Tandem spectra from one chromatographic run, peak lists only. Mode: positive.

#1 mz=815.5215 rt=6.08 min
strong (>30%): 815.5179
medium (5-30%): 129.9833 174.0803 228.0017 228.1430 243.0458 284.2332 322.1804 374.9014 500.3260 507.2053 509.8533 590.7665 685.3936 698.9236 729.4360 751.6031 767.8629

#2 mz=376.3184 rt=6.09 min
strong (>30%): 97.9915 100.0253 102.0921 103.1001 123.1216 128.1116 136.1170 158.9721 184.1641 202.1077 204.9353 206.8602 302.2052 306.2145 311.2920 312.3121 368.2948 368.3495

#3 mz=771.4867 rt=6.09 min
strong (>30%): 771.4846
medium (5-30%): 140.0719 226.9541 271.1567 368.3560 388.3888 405.1534 413.2578 417.6552 419.2553 441.8304 449.9710 535.3256 572.1558 628.6921 685.4633 741.7540 749.4711

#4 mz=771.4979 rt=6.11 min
strong (>30%): 771.4908
medium (5-30%): 152.0136 227.1250 301.1336 309.0736 347.1716 372.1598 377.1669 398.8962 399.1865 448.8361 464.7015 479.2508 525.7767 685.3684 685.4249 699.4236 709.3754

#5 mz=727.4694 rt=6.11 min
strong (>30%): 727.4587
medium (5-30%): 167.0933 174.0908 176.8538 287.1498 302.1533 331.1805 347.1494 360.2193 375.1944 423.0047 449.2663 559.7508 601.6522 641.3474 682.6868 685.4352 686.4442

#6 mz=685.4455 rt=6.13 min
strong (>30%): 683.4338
medium (5-30%): 133.0555 171.0632 200.0991 243.1297 271.1568 334.0518 353.1230 383.1508 391.2007 416.8626 452.9016 462.7430 541.7365 597.3148 598.3337 682.7094 683.7118

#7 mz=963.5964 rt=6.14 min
strong (>30%): 301.1405 685.4311 686.4350
medium (5-30%): 220.9320 302.1407 371.1575 408.9119 431.8803 506.1213 513.7527 579.0126 647.9708 663.6894 685.1229 685.6282 687.4448 703.4424 742.9907

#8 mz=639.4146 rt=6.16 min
strong (>30%): 135.0948 141.0557 170.9719 171.0604 183.0905 199.0951 313.2300 315.1809 347.1693 391.3743 393.2200 442.8891 451.2000 534.8464 539.8984 553.3029 613.2132 622.8168

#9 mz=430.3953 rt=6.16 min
strong (>30%): 311.2959
medium (5-30%): 95.0779 96.0390 119.0828 154.0397 169.0360 204.1837 241.1442 248.0166 259.0730 269.0369 312.2585 312.3020 314.8630 381.3798 387.8591 395.7262 430.3938

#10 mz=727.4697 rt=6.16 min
strong (>30%): 685.4326 686.4331 727.4606
medium (5-30%): 143.1007 165.0669 235.0575 241.0886 281.0576 362.7657 363.8354 369.7550 423.5039 462.1475 481.1607 640.3577 677.6513 687.4208 687.4292

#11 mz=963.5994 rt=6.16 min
strong (>30%): 685.4316 686.4386
medium (5-30%): 143.0864 301.1401 315.1526 355.8205 450.9929 453.4901 526.6984 565.9642 590.6016 687.4453 704.4165 748.5718 781.2723 795.6403 821.3318 921.9989

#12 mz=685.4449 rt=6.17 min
strong (>30%): 683.4281 685.4357
medium (5-30%): 171.0600 183.0985 185.9372 227.1248 240.1037 259.9514 272.1667 275.0540 329.1188 331.1946 354.3015 384.1307 441.2068 513.2513 534.8002 553.3399

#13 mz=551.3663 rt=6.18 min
strong (>30%): 126.0336 133.9715 141.0557 149.9445 155.0714 156.0719 158.1674 185.0742 188.0683 199.0967 265.9510 272.1503 279.2520 291.1905 348.3923 364.1315 465.2338 475.3282

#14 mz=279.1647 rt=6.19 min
strong (>30%): 149.0241 150.0261
medium (5-30%): 58.9643 118.0620 121.0285 122.0306 135.0832 141.0793 143.0840 145.0404 156.8909 160.0150 162.9717 165.9118 167.0828 183.9155 190.0770 236.0532

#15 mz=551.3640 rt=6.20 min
strong (>30%): 551.3561
medium (5-30%): 113.0813 164.9464 222.1108 465.2394
weak (<5%): 153.1764 186.1005 199.0954 259.1277 301.1473 319.9336 327.8854 389.1421 466.9952 479.2550 521.4863 523.9753 549.3506

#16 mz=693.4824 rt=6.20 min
strong (>30%): 693.4733
medium (5-30%): 161.0162 214.9207 241.9053 281.1045 312.9132 320.1650 371.1611 380.9992 415.4576 419.1799 452.8336 472.8888 507.7925 607.5539 631.3245 632.2751 667.4218

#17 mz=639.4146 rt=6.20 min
strong (>30%): 224.8332 365.9304 618.6072 639.4070
medium (5-30%): 200.1062 271.1435 287.1463 301.1404 360.0794 388.3651 432.2400 493.1664 496.2031 501.5999 513.2624 563.4767 592.9113 636.8976

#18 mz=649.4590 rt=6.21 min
strong (>30%): 112.8825 158.9821 228.1369 289.7118 324.3846 344.9500 353.1863 366.7799 371.1688 372.1664 401.2090 457.1979 538.7939 559.3444 560.3347 606.4555 613.4008 618.7657

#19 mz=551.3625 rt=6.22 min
strong (>30%): 551.3546
medium (5-30%): 111.0443 156.0720 171.0589 183.9454 199.0935 243.1265 260.1315 317.1595 329.1192 331.1733 341.8999 365.1581 419.4265 465.1778 465.2494 479.2595 529.8232

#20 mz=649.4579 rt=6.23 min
strong (>30%): 212.1288 282.0296 315.1895 362.3454 386.3127 398.8764 399.1427 418.7339 424.8241 468.7992 476.3708 482.2881 490.2274 495.7644 525.3158 567.1822 603.3865 647.4894

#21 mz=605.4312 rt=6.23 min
strong (>30%): 605.4257
medium (5-30%): 199.1024 273.1070 279.9045 301.2787 303.2025 306.0613 315.1944 325.1559 329.8345 358.1447 389.7786 431.0906 498.1159 505.5213 582.9703 603.3181 603.4354

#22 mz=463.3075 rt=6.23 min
strong (>30%): 99.8701 111.0398 171.1048 189.0688 199.0968 207.0148 215.0855 241.8837 245.0980 287.2443 288.1963 305.9778 311.2959 377.1989 378.2035 420.2237 434.1415 452.2241

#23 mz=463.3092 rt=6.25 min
strong (>30%): 463.3026
medium (5-30%): 66.0680 79.0834 121.0674 187.9209 215.0898 217.0440 238.7826 245.0666 246.0115 248.1232 322.0336 337.1696 355.1375 376.6565 385.2842 423.3318 435.1742

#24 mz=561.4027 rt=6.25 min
strong (>30%): 135.1133 195.9303 201.9374 237.1124 310.3096 325.0694 361.1450 391.1964 411.2893 424.3274 448.1443 452.7909 455.5351 478.4663 497.8178 502.3085 552.9807 559.1570

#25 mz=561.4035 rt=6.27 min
strong (>30%): 561.3990
medium (5-30%): 166.8590 189.0493 214.0372 220.9434 223.1320 234.8589 266.1456 300.9673 310.9478 313.2015 340.1975 359.1844 359.7089 371.1707 393.2140 514.8709 519.2155

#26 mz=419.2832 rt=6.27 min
strong (>30%): 102.0638 171.0628 256.1212 267.9344 293.1337 296.1836 319.3424 323.1594 336.8798 338.1742 349.2284 352.6773 353.1708 359.2221 367.1568 383.1733 385.7919 408.4363

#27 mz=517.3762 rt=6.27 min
strong (>30%): 517.3687
medium (5-30%): 236.1326 250.1838 349.1826 370.7695 383.1305 410.8330 425.2623 436.2000 498.3060
weak (<5%): 117.9624 134.9975 289.2542 337.1575 364.6974 455.2714 473.0482 514.4555

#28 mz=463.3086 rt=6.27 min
strong (>30%): 463.3017
medium (5-30%): 149.0999 186.0864 188.9371 229.1537 281.8586 295.0954 327.0889 330.1050 334.7280 336.9054 345.0123 365.1460 385.2979 405.2328 408.0984 419.1812 442.3109

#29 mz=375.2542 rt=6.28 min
strong (>30%): 98.9769 123.1118 145.0571 153.0580 173.0574 203.9073 233.0689 243.0733 244.9511 252.1046 268.8637 311.2888 312.1070 331.2161 334.6770 358.2721 360.1166 368.3601

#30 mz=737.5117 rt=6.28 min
strong (>30%): 181.0600 187.0297 240.1437 310.8846 322.8839 332.9026 360.9140 371.3369 375.2461 382.4373 396.8430 449.3076 477.2086 479.1192 599.5049 659.5975 705.2559 735.4876

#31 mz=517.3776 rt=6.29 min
strong (>30%): 105.0675 145.1003 150.0859 158.8991 204.0300 215.0576 234.0636 248.9232 254.8679 256.8481 281.9657 310.7619 332.2203 342.2197 389.8644 401.1686 416.2769 515.3861

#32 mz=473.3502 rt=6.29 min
strong (>30%): 149.0295 184.8911 227.0467 228.8797 285.0622 321.1234 323.0987 327.1863 332.2639 369.4487 387.1497 387.2477 399.6871 419.2139 427.2143 459.2253 467.9844 471.1889

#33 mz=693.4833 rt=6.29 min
strong (>30%): 693.4752
medium (5-30%): 217.0821 222.8884 243.9212 253.7348 281.1709 293.2078 347.1822 365.8196 386.9109 407.2025 419.2343 426.0509 467.8036 521.0358 623.1691 690.1110 690.4299

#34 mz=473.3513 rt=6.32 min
strong (>30%): 140.9776 158.9894 187.0024 242.0783 247.8816 250.1429 280.9672 299.7875 305.1596 306.1548 339.1375 354.9497 385.2409 403.2520 410.2765 421.2129 425.3116 426.2274

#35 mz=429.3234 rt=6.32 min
strong (>30%): 429.3181
medium (5-30%): 131.0882 139.1216 144.0759 149.0902 174.9423 208.8483 261.1367 263.0894 275.8134 290.1824 341.2078 351.2099 352.8044 371.1605 394.2543 410.2765 427.2717

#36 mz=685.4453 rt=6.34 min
strong (>30%): 136.9632 209.1186 251.0407 259.1143 334.7242 336.0254 339.1556 344.8569 357.2292 362.8485 368.9742 458.2274 465.2668 468.0395 476.2784 512.2682 526.1314 669.0771

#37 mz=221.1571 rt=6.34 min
strong (>30%): 91.0547 102.9503 109.1046 111.0803 116.0742 119.0854 123.0434 123.0859 126.0446 136.0749 137.0635 138.0657 147.0799 149.0294 151.1066 163.1098 163.9588 175.1476

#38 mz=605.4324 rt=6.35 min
strong (>30%): 141.0035 155.0613 162.1011 243.1383 258.1221 263.0795 289.1492 339.1336 341.2297 341.2664 397.8188 416.2400 426.8109 429.4670 446.9648 471.1712 485.9873 566.0912

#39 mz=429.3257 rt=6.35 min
strong (>30%): 179.0090 216.1065 235.2402 248.0915 429.3198
medium (5-30%): 143.9732 145.0690 154.9374 161.1295 178.0251 183.1037 189.0327 225.1372 237.1152 279.8340 295.2046 335.1685 349.1613

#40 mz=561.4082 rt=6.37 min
strong (>30%): 151.9447 220.9258 234.2434 249.8567 261.1369 289.1142 293.1636 295.1982 331.9158 371.1684 399.2019 485.2423 486.9229 528.3301 548.7205 549.1542 559.1193 559.3594

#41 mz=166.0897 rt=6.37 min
strong (>30%): 93.0587 94.0675 94.9847 119.0871 121.0260 138.0540 139.0607 149.1122

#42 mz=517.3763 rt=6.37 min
strong (>30%): 85.0613 129.0544 135.0670 167.0957 236.1450 249.0646 253.1297 254.7790 256.9311 283.1970 286.9370 288.1655 330.3331 358.2121 401.1647 415.8264 510.3022 515.4721

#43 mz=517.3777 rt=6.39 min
strong (>30%): 117.0952 158.0849 174.0881 182.1868 191.1845 204.1126 224.0281 233.0692 243.1419 261.9449 269.2395 299.8328 320.8812 343.2222 357.6927 405.1732 479.1329 498.4488

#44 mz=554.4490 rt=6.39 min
strong (>30%): 123.1228 283.2603 340.3231 341.3309
medium (5-30%): 102.0930 110.0918 114.9707 163.8724 184.9508 201.1633 207.0404 209.1823 284.2733 298.1877 300.8537 366.3455 409.1451 552.3588

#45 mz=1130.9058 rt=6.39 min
strong (>30%): 468.4412 469.4439
medium (5-30%): 86.0149 176.9887 209.1132 240.8848 261.1756 311.2928 329.3332 348.0100 368.3475 369.3434 370.3622 372.9769 419.3203 470.4466 827.3722 834.4402

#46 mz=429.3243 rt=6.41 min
strong (>30%): 429.3184
medium (5-30%): 147.1235 158.9668 162.9563 164.9978 172.1135 214.1595 217.0996 256.9341 291.0647 311.2919 321.2374 332.8627 339.1852 397.1128 398.6889 426.2029 426.8317

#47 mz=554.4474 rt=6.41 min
strong (>30%): 118.9633 201.1038 226.2796 244.1637 283.2592 327.1034 328.7722 340.3194 341.3195 342.3153
medium (5-30%): 105.0756 107.9636 143.9709 265.1174 273.1098 341.2593 347.8686 469.4494

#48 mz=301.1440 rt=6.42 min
strong (>30%): 91.0537 107.0845 178.1209 185.1374 198.1316 200.0947 202.8717 238.1554 253.1455 254.1947 285.0924 299.1918 299.2159
medium (5-30%): 242.1898 287.1493

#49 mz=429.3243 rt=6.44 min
strong (>30%): 95.0853 99.0403 119.0827 127.0365 146.0199 174.0117 188.1091 198.1204 279.1786 285.1763 298.8131 314.0933 354.2414 368.3438 382.9825 385.1003 386.9969 413.4068

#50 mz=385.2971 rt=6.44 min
strong (>30%): 108.0794 190.9752 208.8511 224.1351 231.2222 249.1429 261.9607 270.2099 284.9546 296.2042 309.2067 312.1703 313.1733 340.3150 344.8756 365.2297 367.2064 372.8803

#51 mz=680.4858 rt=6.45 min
strong (>30%): 439.2012 495.2700 551.3397
medium (5-30%): 165.0974 250.1776 297.2910 305.0692 307.0923 383.1292 405.2809 413.8358 457.2963 486.8216 496.2716 552.3248 607.3920 608.3845 637.3187

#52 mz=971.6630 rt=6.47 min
strong (>30%): 685.4348 686.4337
medium (5-30%): 309.2010 549.7092 686.8732 687.4318 689.9549
weak (<5%): 307.1831 310.2003 386.0228 409.1809 477.2784 493.4532 547.6300 681.9320 682.1191 682.6494 687.9429

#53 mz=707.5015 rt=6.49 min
strong (>30%): 707.4918
medium (5-30%): 117.0951 495.2694 607.3797 663.4269
weak (<5%): 158.9242 339.2183 355.2012 421.7729 424.2822 439.2149 495.1746 496.2675 501.6573 503.3125 526.2917 534.7955 621.4315

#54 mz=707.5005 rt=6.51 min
strong (>30%): 707.4921
medium (5-30%): 154.9772 157.0704 225.0687 240.8845 283.2538 352.8755 383.1317 409.7809 460.2708 475.7621 482.0513 489.7904 495.2742 548.7390 551.3501 663.4355 686.4194

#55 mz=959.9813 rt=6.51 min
strong (>30%): 297.2368 299.2503 641.2792 685.4366
medium (5-30%): 129.9831 259.1017 275.7706 293.1341 295.1262 296.1837 296.2350 298.2443 309.0906 493.9042 605.1566 685.1997 687.4209 747.4282

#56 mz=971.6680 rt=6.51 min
strong (>30%): 307.2238 310.2604 343.8895 416.8781 685.4264 686.4233 758.7065
medium (5-30%): 145.9670 305.1771 309.1538 359.1543 488.7867 530.7023 549.8071 594.6808 685.2466 688.4440 719.6595

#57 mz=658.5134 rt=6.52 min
strong (>30%): 133.0844 327.0757 383.1433 439.1978 495.2642 551.3287 656.8863
medium (5-30%): 202.0589 208.0294 227.0647 239.1393 251.0431 296.2419 307.1084 335.2854 372.1467 373.2187 607.3911

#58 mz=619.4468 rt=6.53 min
strong (>30%): 217.7599 223.0874 237.0111 240.1498 250.1335 316.8754 347.9761 363.8730 368.1567 399.2275 433.0548 528.5997 551.0023 566.8588 574.7808 576.4186 583.2479 617.4152

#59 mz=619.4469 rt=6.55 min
strong (>30%): 107.0516 111.0419 128.9528 172.9738 274.1801 360.7708 367.9051 370.9271 386.8486 408.8230 416.0296 425.6611 431.4209 438.2397 459.1915 489.3064 514.4832 565.6234

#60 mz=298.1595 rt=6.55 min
strong (>30%): 107.0516 119.0915 122.9095 128.0526 131.0040 136.0511 142.0621 186.0947 212.1403 225.0928 227.0649 227.1339 242.0957 282.1180
medium (5-30%): 102.9081 135.0046 196.0738 277.1044

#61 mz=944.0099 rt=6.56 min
strong (>30%): 685.4313 686.4417 687.4365
medium (5-30%): 128.0954 243.9494 278.1888 281.2112 284.1693 307.2670 309.2098 313.9843 348.0025 358.7775 369.2888 489.3329 608.7316 677.2836 789.1975

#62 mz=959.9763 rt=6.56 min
strong (>30%): 301.1299 685.4283
medium (5-30%): 134.9954 152.8047 296.1839 297.1953 297.2570 307.0334 318.8344 406.7893 466.2255 472.8757 495.2363 495.2812 633.4464 685.1899 685.5286 790.6967

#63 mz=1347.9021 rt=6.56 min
strong (>30%): 685.4347 686.4349
medium (5-30%): 683.3469 685.5195 687.4407
weak (<5%): 133.9913 265.7759 366.7798 456.7978 459.8144 476.2184 607.4085 684.8305 685.0909 685.2837 688.4655 809.7826 1061.9114

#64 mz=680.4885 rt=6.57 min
strong (>30%): 376.3283 383.1408 439.1955 440.2003 495.2644 496.2617 551.3258 552.3150 607.3954 663.4546
medium (5-30%): 327.1181 327.7339 340.2383 430.9209 626.5277 664.4506 677.4598 678.4539

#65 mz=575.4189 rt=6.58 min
strong (>30%): 575.4112
medium (5-30%): 132.0952 307.9443 339.3212 393.2202 468.4543
weak (<5%): 186.0785 223.0967 227.0799 252.0545 252.1271 255.0398 301.3181 422.9185 470.1919 475.1767 548.4692 560.9708

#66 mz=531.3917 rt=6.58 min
strong (>30%): 109.9602 133.0944 184.8885 216.1157 257.1068 271.0976 284.1962 285.9503 304.1665 341.7894 342.2495 349.1843 351.1806 376.7301 379.2956 393.2675 405.3656 482.7863

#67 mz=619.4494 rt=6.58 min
strong (>30%): 158.9670 220.9259 222.1019 256.2681 265.1663 291.2204 307.1764 321.2414 330.2502 334.2807 397.2204 474.0494 486.8047 517.2544 579.0362 610.0583 611.2289 619.4412

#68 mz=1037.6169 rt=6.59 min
strong (>30%): 376.3203 685.4324 685.4894 686.4420 686.4824 687.4372
medium (5-30%): 168.9970 267.0949 288.9163 305.1461 375.2983 427.3135 487.2088 494.8960 539.1728 540.8887 687.6147 701.4197

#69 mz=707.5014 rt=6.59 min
strong (>30%): 94.0811 350.2786 356.1023 365.0857 407.1628 425.9651 440.1976 495.2628 496.2562 496.3271 551.3253 552.3635 593.3766 607.4031 638.3249 663.4587 698.1186 704.3851

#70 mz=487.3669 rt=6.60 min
strong (>30%): 93.0683 107.9657 184.8911 207.9749 220.1868 240.2703 247.0490 290.1623 300.0876 314.7887 332.3764 338.7969 372.7575 376.1891 404.7003 437.1734 447.2683 485.3168

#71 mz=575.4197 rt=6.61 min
strong (>30%): 197.0825 202.1128 277.8502 285.8827 295.8653 318.8626 321.1840 430.2268 575.4131
medium (5-30%): 132.9864 135.1179 170.9978 193.0298 217.0704 288.9194 393.3540 403.9680 472.2177

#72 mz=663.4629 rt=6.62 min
strong (>30%): 327.0796 383.1400 439.2043 440.2069 495.2665 496.2667 551.3267
medium (5-30%): 251.0480 307.1158 328.0825 363.1905 384.1454 441.2127 497.2715 552.3278 607.3959 608.3982 663.4550

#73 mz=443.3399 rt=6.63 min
strong (>30%): 443.3356
medium (5-30%): 139.1194 142.1547 157.9548 179.0040 206.1593 244.2169 249.0521 282.0729 294.7813 343.0378 352.6777 353.1736 353.6652 412.9299 419.7728 440.2878 441.3701

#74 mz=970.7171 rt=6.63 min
strong (>30%): 685.4301 686.4392
medium (5-30%): 212.2389 305.2504 308.2622 308.9230 309.1994 311.2587 312.2798 312.3571 383.0492 626.3734 686.1594 687.4155 687.4559 688.4483 754.8035 810.5814

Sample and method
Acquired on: maXis
Sample: dose: 10 µM; run type: standard; extract: methanol
Title: NIH Pharmacologically Active Library
